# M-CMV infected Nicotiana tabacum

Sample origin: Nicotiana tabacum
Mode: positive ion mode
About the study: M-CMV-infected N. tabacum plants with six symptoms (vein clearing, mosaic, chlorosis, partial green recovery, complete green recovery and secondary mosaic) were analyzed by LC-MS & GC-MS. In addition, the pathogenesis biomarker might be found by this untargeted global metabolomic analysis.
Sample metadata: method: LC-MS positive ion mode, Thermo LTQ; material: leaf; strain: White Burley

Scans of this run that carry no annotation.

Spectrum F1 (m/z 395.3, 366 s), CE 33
264.9 = 24 / 263.9 = 2 / 152.9 = 100

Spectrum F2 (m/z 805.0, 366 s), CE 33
736.8 = 2 / 547.7 = 2 / 526.6 = 5 / 525.5 = 52 / 524.5 = 49 / 523.6 = 23 / 522.6 = 21 / 521.6 = 100 / 520.6 = 99 / 519.5 = 44

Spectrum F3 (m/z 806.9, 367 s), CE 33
787.4 = 35 / 737.8 = 70 / 719.7 = 30 / 549.5 = 56 / 548.6 = 32 / 527.4 = 36 / 526.4 = 62 / 523.5 = 73 / 522.3 = 96 / 521.3 = 100

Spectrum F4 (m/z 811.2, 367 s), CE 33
417.5 = 100 / 416.8 = 16

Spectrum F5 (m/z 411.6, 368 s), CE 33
397.6 = 55 / 394.6 = 94 / 393.4 = 100 / 392.3 = 54 / 382.1 = 49 / 379.3 = 75 / 365.3 = 54 / 354.4 = 68 / 337.4 = 49 / 298.1 = 62

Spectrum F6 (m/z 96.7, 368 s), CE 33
96.9 = 39 / 95.9 = 100

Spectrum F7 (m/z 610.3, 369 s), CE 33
592.6 = 17 / 591.5 = 25 / 574.6 = 7 / 573.6 = 11 / 355.0 = 100 / 335.4 = 13 / 313.3 = 14 / 284.9 = 10 / 281.1 = 7 / 267.1 = 15

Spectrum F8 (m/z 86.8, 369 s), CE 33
86.9 = 100 / 86.0 = 8

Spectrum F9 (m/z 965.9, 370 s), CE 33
804.9 = 3 / 803.8 = 8 / 688.6 = 11 / 687.6 = 41 / 682.6 = 27 / 681.6 = 100 / 525.6 = 3 / 520.5 = 2 / 519.5 = 8 / 405.4 = 3

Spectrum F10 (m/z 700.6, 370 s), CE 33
683.4 = 100 / 682.8 = 23 / 681.7 = 25 / 519.6 = 2 / 430.3 = 5 / 429.4 = 31 / 375.2 = 3 / 357.2 = 13 / 339.5 = 2 / 269.1 = 2

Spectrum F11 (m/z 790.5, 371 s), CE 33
605.7 = 100 / 603.6 = 3

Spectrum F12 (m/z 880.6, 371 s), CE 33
861.8 = 13 / 833.6 = 11 / 607.9 = 59 / 605.3 = 16 / 603.8 = 49 / 602.7 = 17 / 594.5 = 13 / 579.7 = 100 / 579.0 = 27 / 287.1 = 32

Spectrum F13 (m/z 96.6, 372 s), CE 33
96.9 = 39 / 95.9 = 100

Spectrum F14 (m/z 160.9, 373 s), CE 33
161.1 = 2 / 144.0 = 4 / 143.0 = 6 / 132.1 = 1 / 128.9 = 100 / 127.9 = 5

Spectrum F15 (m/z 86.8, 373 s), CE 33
86.9 = 100 / 86.1 = 11

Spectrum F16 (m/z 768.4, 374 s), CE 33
733.7 = 8 / 589.8 = 100 / 589.1 = 14 / 578.7 = 8 / 577.7 = 8 / 571.6 = 27 / 495.5 = 6 / 489.6 = 5 / 337.4 = 4 / 335.5 = 7

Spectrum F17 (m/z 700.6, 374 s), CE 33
683.4 = 100 / 681.5 = 13 / 680.4 = 1 / 537.7 = 1 / 430.5 = 8 / 429.4 = 50 / 375.3 = 4 / 358.4 = 2 / 357.4 = 18 / 269.2 = 3

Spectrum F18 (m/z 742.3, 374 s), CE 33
725.2 = 2 / 707.8 = 5 / 563.4 = 100 / 562.8 = 9 / 545.6 = 39 / 469.6 = 3 / 313.3 = 52 / 307.2 = 22 / 233.2 = 11 / 215.3 = 4

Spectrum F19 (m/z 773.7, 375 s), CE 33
593.7 = 2 / 522.4 = 9 / 521.5 = 40 / 520.5 = 22 / 519.5 = 92 / 496.5 = 16 / 495.5 = 74 / 494.5 = 24 / 493.5 = 100 / 243.1 = 1

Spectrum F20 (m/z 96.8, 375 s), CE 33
96.8 = 100 / 94.9 = 6

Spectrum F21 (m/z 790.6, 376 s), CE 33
605.7 = 100

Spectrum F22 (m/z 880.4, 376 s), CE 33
607.6 = 73 / 606.9 = 12 / 605.7 = 15 / 603.8 = 16 / 602.8 = 13 / 601.9 = 12 / 579.7 = 100 / 578.6 = 18 / 577.6 = 17 / 287.1 = 15

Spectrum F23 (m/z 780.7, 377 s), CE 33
762.8 = 24 / 761.5 = 38 / 745.7 = 27 / 744.6 = 80 / 743.5 = 100 / 593.8 = 13 / 509.5 = 15 / 507.6 = 20 / 502.5 = 25 / 500.7 = 24

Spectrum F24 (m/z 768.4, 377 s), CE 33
733.7 = 7 / 589.6 = 100 / 589.0 = 6 / 578.8 = 5 / 577.7 = 8 / 571.7 = 31 / 469.5 = 3 / 337.5 = 2 / 335.4 = 16 / 311.3 = 10

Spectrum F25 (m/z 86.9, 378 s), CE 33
86.9 = 100 / 85.9 = 5

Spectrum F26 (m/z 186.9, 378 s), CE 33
187.0 = 4 / 170.1 = 18 / 169.1 = 100 / 168.2 = 28 / 155.0 = 37 / 153.8 = 20 / 151.0 = 10 / 150.1 = 5 / 141.0 = 4 / 140.1 = 4

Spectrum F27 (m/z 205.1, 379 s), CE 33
188.0 = 4 / 187.1 = 100 / 186.2 = 58 / 173.0 = 3 / 172.1 = 2 / 169.9 = 30 / 168.9 = 8 / 149.1 = 3

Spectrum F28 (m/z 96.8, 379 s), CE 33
96.9 = 100 / 68.9 = 1 / 55.0 = 1

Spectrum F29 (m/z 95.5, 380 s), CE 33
95.8 = 100 / 94.9 = 95

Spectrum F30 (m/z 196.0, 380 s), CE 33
181.7 = 4 / 179.0 = 1 / 178.0 = 2 / 177.1 = 1 / 164.0 = 100 / 163.2 = 6

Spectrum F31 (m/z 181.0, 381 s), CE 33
166.8 = 2 / 164.0 = 3 / 163.1 = 50 / 162.2 = 11 / 148.9 = 58 / 147.9 = 6 / 135.1 = 22 / 134.0 = 100 / 133.1 = 64 / 132.2 = 5

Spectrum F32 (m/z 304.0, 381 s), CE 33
289.9 = 2 / 288.8 = 3 / 286.8 = 100 / 285.2 = 4 / 271.9 = 3 / 270.8 = 5 / 199.2 = 21 / 111.0 = 2

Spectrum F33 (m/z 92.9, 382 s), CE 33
93.0 = 100 / 60.9 = 2

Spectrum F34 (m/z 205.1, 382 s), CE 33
188.1 = 5 / 187.1 = 100 / 186.0 = 55 / 174.0 = 1 / 172.9 = 1 / 171.9 = 1 / 170.1 = 24 / 169.0 = 10 / 159.1 = 2 / 148.9 = 3

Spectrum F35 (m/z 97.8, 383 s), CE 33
97.8 = 100 / 68.8 = 2

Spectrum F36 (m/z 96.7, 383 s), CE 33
96.9 = 100 / 69.0 = 1

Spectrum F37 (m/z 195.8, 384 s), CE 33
181.9 = 4 / 181.2 = 2 / 163.8 = 100

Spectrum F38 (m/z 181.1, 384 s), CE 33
164.0 = 4 / 163.0 = 31 / 162.0 = 6 / 160.9 = 2 / 149.0 = 18 / 148.0 = 2 / 135.0 = 21 / 134.0 = 100 / 133.0 = 65 / 132.0 = 4

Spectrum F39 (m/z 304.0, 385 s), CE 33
289.9 = 1 / 288.9 = 1 / 286.8 = 100 / 285.4 = 4 / 272.0 = 2 / 270.9 = 2 / 199.1 = 20 / 111.0 = 2

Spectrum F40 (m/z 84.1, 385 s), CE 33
83.9 = 100

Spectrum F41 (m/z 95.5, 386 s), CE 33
95.9 = 79 / 94.9 = 100

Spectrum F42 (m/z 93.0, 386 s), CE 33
92.9 = 100 / 91.0 = 1 / 74.7 = 3 / 60.7 = 7

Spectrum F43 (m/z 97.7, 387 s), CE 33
98.0 = 100 / 68.9 = 3

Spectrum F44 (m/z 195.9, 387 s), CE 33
181.6 = 5 / 178.0 = 1 / 177.0 = 1 / 163.9 = 100

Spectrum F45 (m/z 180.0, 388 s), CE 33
163.1 = 100 / 162.0 = 17 / 161.0 = 7 / 151.0 = 7 / 147.9 = 6 / 135.0 = 12 / 134.1 = 44 / 133.0 = 55 / 132.1 = 15 / 104.9 = 5

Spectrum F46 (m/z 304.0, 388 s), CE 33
288.8 = 1 / 286.9 = 100 / 286.3 = 15 / 285.3 = 3 / 271.9 = 2 / 270.9 = 2 / 199.1 = 24 / 111.1 = 2

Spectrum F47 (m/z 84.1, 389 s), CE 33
83.9 = 100

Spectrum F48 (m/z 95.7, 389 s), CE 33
95.9 = 100 / 66.8 = 1

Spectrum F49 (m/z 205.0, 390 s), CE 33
187.9 = 5 / 187.1 = 100 / 186.0 = 75 / 176.1 = 1 / 174.1 = 1 / 172.0 = 2 / 170.0 = 24 / 169.0 = 12 / 158.9 = 3 / 149.2 = 3

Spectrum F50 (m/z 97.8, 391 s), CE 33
98.0 = 100 / 69.0 = 2 / 54.9 = 1

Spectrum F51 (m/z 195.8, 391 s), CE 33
181.8 = 5 / 178.1 = 1 / 177.2 = 1 / 163.9 = 100 / 163.2 = 7

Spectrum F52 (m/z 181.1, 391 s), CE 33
164.1 = 4 / 163.1 = 35 / 162.3 = 8 / 161.1 = 2 / 149.0 = 12 / 147.9 = 1 / 135.0 = 22 / 134.0 = 100 / 133.0 = 61 / 132.1 = 4

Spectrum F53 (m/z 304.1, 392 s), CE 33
287.0 = 100 / 286.3 = 35 / 272.0 = 1 / 270.9 = 1 / 199.1 = 24 / 111.1 = 2

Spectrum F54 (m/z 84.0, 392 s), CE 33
83.9 = 100

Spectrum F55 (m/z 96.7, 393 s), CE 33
97.0 = 100 / 68.9 = 1 / 54.9 = 1

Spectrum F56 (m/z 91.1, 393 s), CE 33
90.9 = 27 / 90.0 = 100

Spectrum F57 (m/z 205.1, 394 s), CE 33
188.0 = 8 / 187.1 = 100 / 186.0 = 64 / 177.2 = 2 / 174.0 = 2 / 173.0 = 2 / 170.0 = 26 / 168.9 = 10 / 159.0 = 3 / 149.1 = 6

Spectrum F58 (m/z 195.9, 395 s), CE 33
181.6 = 6 / 178.9 = 1 / 178.1 = 2 / 177.1 = 2 / 164.0 = 100 / 163.2 = 7

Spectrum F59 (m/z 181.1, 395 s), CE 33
164.1 = 4 / 163.1 = 33 / 162.1 = 8 / 161.1 = 2 / 148.9 = 11 / 136.1 = 2 / 135.0 = 24 / 134.0 = 100 / 133.0 = 65 / 132.1 = 5

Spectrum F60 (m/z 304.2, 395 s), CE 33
286.9 = 100 / 286.3 = 14 / 285.4 = 2 / 271.8 = 2 / 199.0 = 16 / 198.4 = 2 / 111.0 = 2

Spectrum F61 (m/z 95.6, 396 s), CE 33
95.9 = 76 / 94.8 = 100

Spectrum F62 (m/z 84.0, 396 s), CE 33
83.9 = 100 / 83.1 = 4

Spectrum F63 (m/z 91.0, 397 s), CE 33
91.0 = 20 / 90.0 = 100

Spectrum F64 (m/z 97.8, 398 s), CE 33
97.9 = 100 / 68.9 = 3 / 54.9 = 3

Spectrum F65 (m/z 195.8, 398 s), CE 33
181.9 = 4 / 181.3 = 2 / 179.0 = 1 / 178.1 = 2 / 177.1 = 2 / 163.9 = 100 / 163.3 = 11

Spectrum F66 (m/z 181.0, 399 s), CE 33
164.0 = 3 / 163.0 = 27 / 161.9 = 6 / 160.9 = 2 / 149.0 = 11 / 135.9 = 1 / 134.9 = 25 / 133.9 = 100 / 133.0 = 65 / 131.9 = 4

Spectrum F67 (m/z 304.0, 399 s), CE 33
289.4 = 1 / 287.0 = 100 / 286.2 = 18 / 272.0 = 1 / 270.9 = 1 / 199.1 = 23 / 111.1 = 3

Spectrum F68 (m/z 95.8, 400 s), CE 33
95.9 = 74 / 94.9 = 100

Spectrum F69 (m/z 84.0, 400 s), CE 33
83.8 = 100 / 82.8 = 3

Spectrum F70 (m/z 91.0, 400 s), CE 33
90.9 = 100 / 72.9 = 3

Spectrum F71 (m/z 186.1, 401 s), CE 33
170.0 = 9 / 169.0 = 100 / 168.0 = 53 / 167.0 = 63 / 157.1 = 13 / 154.0 = 46 / 153.2 = 23 / 151.1 = 10 / 139.0 = 16 / 110.0 = 29

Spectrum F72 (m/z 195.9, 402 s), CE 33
181.7 = 5 / 179.1 = 1 / 178.0 = 2 / 177.1 = 2 / 163.8 = 100

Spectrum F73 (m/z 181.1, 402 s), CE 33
164.1 = 3 / 163.0 = 26 / 162.2 = 9 / 160.9 = 3 / 148.8 = 15 / 136.0 = 1 / 135.1 = 21 / 134.0 = 100 / 133.1 = 66 / 132.2 = 4

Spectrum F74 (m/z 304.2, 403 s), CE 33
286.8 = 100 / 286.0 = 8 / 199.1 = 17 / 111.0 = 1

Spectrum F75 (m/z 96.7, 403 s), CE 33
96.8 = 100 / 54.9 = 1

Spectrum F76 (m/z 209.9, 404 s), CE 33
195.7 = 7 / 193.1 = 11 / 192.2 = 5 / 191.1 = 4 / 181.9 = 1 / 177.8 = 100 / 177.2 = 8 / 164.0 = 6 / 135.0 = 3 / 133.9 = 3

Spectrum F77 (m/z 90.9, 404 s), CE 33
90.9 = 100 / 71.9 = 3

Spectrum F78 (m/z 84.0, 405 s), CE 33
83.9 = 100 / 83.1 = 4

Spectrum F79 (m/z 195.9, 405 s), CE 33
181.9 = 4 / 181.3 = 2 / 179.1 = 2 / 178.1 = 3 / 177.0 = 3 / 163.9 = 100 / 163.2 = 16

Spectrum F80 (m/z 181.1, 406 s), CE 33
164.0 = 5 / 163.0 = 28 / 161.9 = 7 / 160.9 = 3 / 148.9 = 19 / 136.0 = 2 / 135.0 = 27 / 134.0 = 100 / 132.9 = 64 / 132.0 = 3

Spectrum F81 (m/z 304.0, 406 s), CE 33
287.0 = 100 / 286.3 = 25 / 272.0 = 2 / 271.0 = 1 / 199.0 = 22 / 111.0 = 2

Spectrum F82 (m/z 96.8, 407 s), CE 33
96.8 = 100 / 78.8 = 1 / 68.9 = 1 / 54.9 = 1

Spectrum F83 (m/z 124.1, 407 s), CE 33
123.9 = 62 / 106.9 = 100 / 105.9 = 4 / 94.9 = 4 / 80.9 = 1 / 79.0 = 1 / 67.9 = 9 / 56.8 = 2

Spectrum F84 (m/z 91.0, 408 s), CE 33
90.9 = 100 / 73.0 = 3

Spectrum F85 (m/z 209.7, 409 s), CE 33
195.9 = 4 / 193.0 = 12 / 192.0 = 4 / 191.1 = 4 / 177.9 = 100 / 177.0 = 4 / 163.9 = 7 / 162.8 = 2 / 135.1 = 3 / 134.1 = 4

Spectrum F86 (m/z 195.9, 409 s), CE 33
182.0 = 4 / 181.3 = 2 / 179.0 = 2 / 178.0 = 3 / 177.0 = 3 / 163.8 = 100

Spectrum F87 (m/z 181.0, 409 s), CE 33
163.9 = 4 / 163.0 = 32 / 161.9 = 6 / 161.0 = 3 / 152.2 = 1 / 149.0 = 13 / 136.1 = 1 / 135.0 = 20 / 134.1 = 100 / 133.0 = 63

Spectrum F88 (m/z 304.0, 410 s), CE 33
287.0 = 100 / 286.2 = 22 / 272.0 = 2 / 199.2 = 25 / 110.9 = 3

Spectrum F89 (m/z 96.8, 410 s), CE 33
96.9 = 100 / 78.9 = 1 / 69.0 = 1

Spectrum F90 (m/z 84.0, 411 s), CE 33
83.8 = 100 / 82.9 = 2

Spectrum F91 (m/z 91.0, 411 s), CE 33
90.9 = 16 / 89.9 = 100

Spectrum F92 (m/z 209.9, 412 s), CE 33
196.0 = 4 / 192.9 = 12 / 192.0 = 4 / 191.0 = 3 / 177.9 = 100 / 175.1 = 2 / 163.8 = 5 / 163.2 = 2 / 135.0 = 5 / 133.9 = 4

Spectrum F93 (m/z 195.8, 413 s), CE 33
181.8 = 5 / 179.2 = 4 / 178.0 = 7 / 177.1 = 7 / 167.1 = 2 / 164.0 = 100 / 162.9 = 22 / 151.2 = 1 / 148.9 = 2 / 135.1 = 1

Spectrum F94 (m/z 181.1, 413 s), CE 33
164.0 = 5 / 163.0 = 32 / 162.0 = 8 / 160.9 = 3 / 149.0 = 11 / 136.0 = 2 / 135.1 = 24 / 134.0 = 100 / 133.1 = 67 / 132.3 = 5

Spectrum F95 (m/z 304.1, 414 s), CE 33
286.8 = 100 / 285.3 = 2 / 199.1 = 19 / 111.0 = 2

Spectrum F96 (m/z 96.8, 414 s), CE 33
96.9 = 100 / 79.0 = 2

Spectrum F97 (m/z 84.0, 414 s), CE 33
83.9 = 100

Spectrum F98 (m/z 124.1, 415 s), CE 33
124.0 = 59 / 106.8 = 100 / 106.2 = 6 / 95.0 = 2 / 67.9 = 8 / 56.9 = 2

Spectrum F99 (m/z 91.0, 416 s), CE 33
91.0 = 100 / 73.0 = 4

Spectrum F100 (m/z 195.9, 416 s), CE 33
181.7 = 6 / 178.9 = 13 / 178.0 = 18 / 177.2 = 17 / 167.1 = 3 / 164.0 = 100 / 163.1 = 45 / 161.1 = 3 / 149.0 = 3 / 134.1 = 3

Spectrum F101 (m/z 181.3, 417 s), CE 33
164.0 = 4 / 162.9 = 19 / 162.0 = 5 / 160.8 = 2 / 149.0 = 7 / 136.1 = 4 / 135.1 = 34 / 134.0 = 100 / 133.1 = 56 / 132.2 = 3

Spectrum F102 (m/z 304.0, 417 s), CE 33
286.7 = 100 / 285.1 = 2 / 199.1 = 22 / 110.9 = 2

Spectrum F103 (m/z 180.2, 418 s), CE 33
180.0 = 3 / 163.0 = 72 / 162.0 = 13 / 161.0 = 7 / 151.0 = 5 / 146.8 = 4 / 135.0 = 24 / 134.0 = 100 / 133.0 = 72 / 132.0 = 7

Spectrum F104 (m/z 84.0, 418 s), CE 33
83.9 = 100

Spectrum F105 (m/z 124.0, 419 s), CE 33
123.8 = 65 / 106.9 = 100 / 105.9 = 3 / 94.8 = 2 / 67.9 = 8 / 56.8 = 1

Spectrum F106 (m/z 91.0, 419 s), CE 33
90.9 = 100 / 72.9 = 3

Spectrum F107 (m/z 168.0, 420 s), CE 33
151.0 = 70 / 150.0 = 100 / 149.0 = 31 / 140.0 = 26 / 138.8 = 13 / 134.9 = 7 / 123.0 = 10 / 121.9 = 17 / 121.0 = 26 / 83.9 = 8

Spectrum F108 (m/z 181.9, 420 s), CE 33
164.9 = 3 / 163.9 = 13 / 162.9 = 5 / 161.9 = 3 / 160.9 = 2 / 148.9 = 2 / 135.9 = 5 / 135.0 = 41 / 134.0 = 100 / 132.9 = 44

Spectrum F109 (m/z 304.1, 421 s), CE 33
287.0 = 100 / 286.2 = 20 / 199.0 = 20 / 111.0 = 2

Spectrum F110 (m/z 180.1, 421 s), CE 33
162.9 = 99 / 161.9 = 20 / 160.9 = 14 / 152.1 = 5 / 151.0 = 9 / 146.9 = 6 / 135.0 = 29 / 134.0 = 100 / 132.9 = 79 / 132.0 = 8

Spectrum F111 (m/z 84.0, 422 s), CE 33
83.9 = 100

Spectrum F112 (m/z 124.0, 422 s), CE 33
124.0 = 55 / 106.9 = 100 / 94.9 = 1 / 67.9 = 8 / 56.9 = 2

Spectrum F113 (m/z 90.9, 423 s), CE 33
91.0 = 100 / 62.0 = 4

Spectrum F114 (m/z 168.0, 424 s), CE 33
151.1 = 69 / 150.0 = 100 / 149.1 = 39 / 140.0 = 26 / 139.0 = 12 / 134.8 = 7 / 123.1 = 7 / 122.0 = 17 / 121.0 = 28 / 83.9 = 9

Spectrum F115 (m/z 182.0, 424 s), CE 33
165.0 = 3 / 163.8 = 17 / 163.1 = 8 / 162.1 = 4 / 160.9 = 1 / 149.1 = 2 / 136.0 = 5 / 135.0 = 40 / 134.0 = 100 / 133.0 = 51

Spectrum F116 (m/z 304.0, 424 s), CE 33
287.0 = 100 / 286.4 = 36 / 285.2 = 3 / 199.1 = 24 / 111.1 = 2

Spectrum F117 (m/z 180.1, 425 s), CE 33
180.0 = 4 / 163.0 = 100 / 162.1 = 28 / 161.0 = 18 / 150.9 = 11 / 146.8 = 6 / 135.1 = 31 / 134.0 = 94 / 133.0 = 88 / 132.0 = 13

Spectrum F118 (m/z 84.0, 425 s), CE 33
83.9 = 100
